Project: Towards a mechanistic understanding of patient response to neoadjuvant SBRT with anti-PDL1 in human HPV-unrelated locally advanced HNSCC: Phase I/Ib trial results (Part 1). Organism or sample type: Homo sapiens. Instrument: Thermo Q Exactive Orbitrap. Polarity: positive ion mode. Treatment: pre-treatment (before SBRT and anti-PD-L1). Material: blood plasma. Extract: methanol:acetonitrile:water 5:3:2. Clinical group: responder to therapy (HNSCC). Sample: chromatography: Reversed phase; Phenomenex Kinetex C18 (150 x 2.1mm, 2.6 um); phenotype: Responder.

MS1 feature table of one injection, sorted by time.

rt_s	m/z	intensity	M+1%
277	482.154	3.1e4	-
277	338.017	3.0e4	-
277	112.967	2.8e4	-
277	221.117	2.6e4	-
277	225.185	2.5e4	-
277	171.065	2.9e4	-
277	236.090	2.7e4	-
278	140.071	7.9e4	-
278	202.107	3.1e4	-
278	335.019	2.9e4	-
278	290.305	5.6e4	-
278	295.928	5.5e4	-
278	371.000	2.9e4	-
278	181.072	2.7e4	-
278	207.033	2.5e4	-
280	521.117	3.7e4	-
280	182.962	3.5e4	-
280	292.961	3.5e4	-
280	103.087	3.4e4	-
280	658.224	3.3e4	-
280	116.002	3.1e4	-
280	75.101	3.1e4	-
280	186.112	3.1e4	-
280	141.983	2.9e4	-
280	208.097	2.8e4	-
280	129.091	2.7e4	-
280	109.522	2.6e4	-
280	227.164	2.5e4	-
280	159.065	2.5e4	-
280	85.048	2.4e4	-
280	127.075	7.1e4	-
280	307.113	5.6e4	-
280	80.025	4.1e4	-
280	228.232	3.5e4	-
280	268.979	3.3e4	-
280	297.243	3.2e4	-
280	168.123	3.2e4	-
280	111.969	2.4e4	-
281	89.072	2.4e4	-
281	212.092	3.6e4	-
281	168.016	2.6e4	-
281	97.515	2.5e4	-
281	131.070	3.8e4	-
281	667.175	2.9e4	-
282	357.066	3.6e4	-
282	429.089	3.3e4	-
282	343.017	3.3e4	-
282	171.076	3.2e4	-
282	242.982	2.9e4	-
282	106.050	2.7e4	-
282	100.048	2.6e4	-
282	125.024	2.2e4	-
282	141.051	3.4e4	-
282	253.216	3.1e4	-
282	118.065	3.0e4	-
282	188.075	2.5e4	-
282	186.112	3.2e4	-
282	73.533	2.9e4	-
282	152.036	2.8e4	-
282	269.247	2.6e4	-
283	290.309	4.9e4	-
283	295.926	4.5e4	-
283	353.026	4.0e4	-
283	539.145	3.5e4	-
283	179.107	3.3e4	-
283	202.107	3.1e4	-
283	181.026	2.9e4	-
283	73.029	2.9e4	-
283	169.097	2.6e4	-
283	181.072	2.4e4	-
283	174.128	2.4e4	-
284	224.128	3.1e4	-
284	109.065	2.8e4	-
284	165.983	2.6e4	-
284	214.122	2.3e4	-
284	268.979	3.5e4	-
284	141.983	2.8e4	-
284	429.089	2.5e4	-
285	137.071	2.9e4	-
285	103.087	2.7e4	-
285	338.017	2.4e4	-
285	113.096	3.0e4	-
285	150.077	2.1e4	-
286	221.117	2.8e4	-
286	182.117	2.1e4	-
286	150.091	3.4e4	-
286	124.059	3.0e4	-
286	171.076	3.0e4	-
286	216.123	2.9e4	-
286	159.065	2.6e4	-
286	237.221	2.5e4	-
287	595.156	2.9e4	-
288	141.051	3.2e4	-
288	73.533	2.6e4	-
288	107.086	2.5e4	-
288	95.050	2.4e4	-
288	521.137	3.0e4	-
289	200.996	3.1e4	-
289	406.138	2.7e4	-
290	188.092	2.9e4	-
290	178.991	2.7e4	-
290	150.055	2.7e4	-
290	155.975	2.4e4	-
290	182.058	2.3e4	-
290	76.077	2.1e4	-
290	208.097	2.6e4	-
290	214.123	2.6e4	-
290	150.077	2.3e4	-
291	233.138	2.6e4	-
291	225.185	2.3e4	-
291	141.983	3.7e4	-
291	353.026	3.2e4	-
291	352.016	3.0e4	-
291	374.098	2.9e4	-
291	168.055	2.8e4	-
291	429.089	2.8e4	-
291	133.101	2.7e4	-
291	77.043	2.4e4	-
292	159.065	3.1e4	-
292	359.028	2.9e4	-
293	127.075	6.3e4	-
293	175.012	2.9e4	-
294	73.533	2.7e4	-
294	129.091	2.5e4	-
294	154.123	2.2e4	-
295	658.224	2.8e4	-
295	156.077	3.3e4	-
295	612.184	3.1e4	-
295	75.101	3.1e4	-
295	685.205	3.0e4	-
296	378.041	3.1e4	-
296	137.071	3.0e4	-
296	406.138	2.5e4	-
296	241.179	2.4e4	-
296	521.118	2.9e4	-
296	148.097	2.3e4	-
297	103.087	3.1e4	-
297	168.055	2.5e4	-
297	241.104	2.4e4	-
297	167.143	2.0e4	-
297	116.002	2.4e4	-
297	174.012	2.6e4	-
297	113.108	2.5e4	-
298	85.048	2.0e4	-
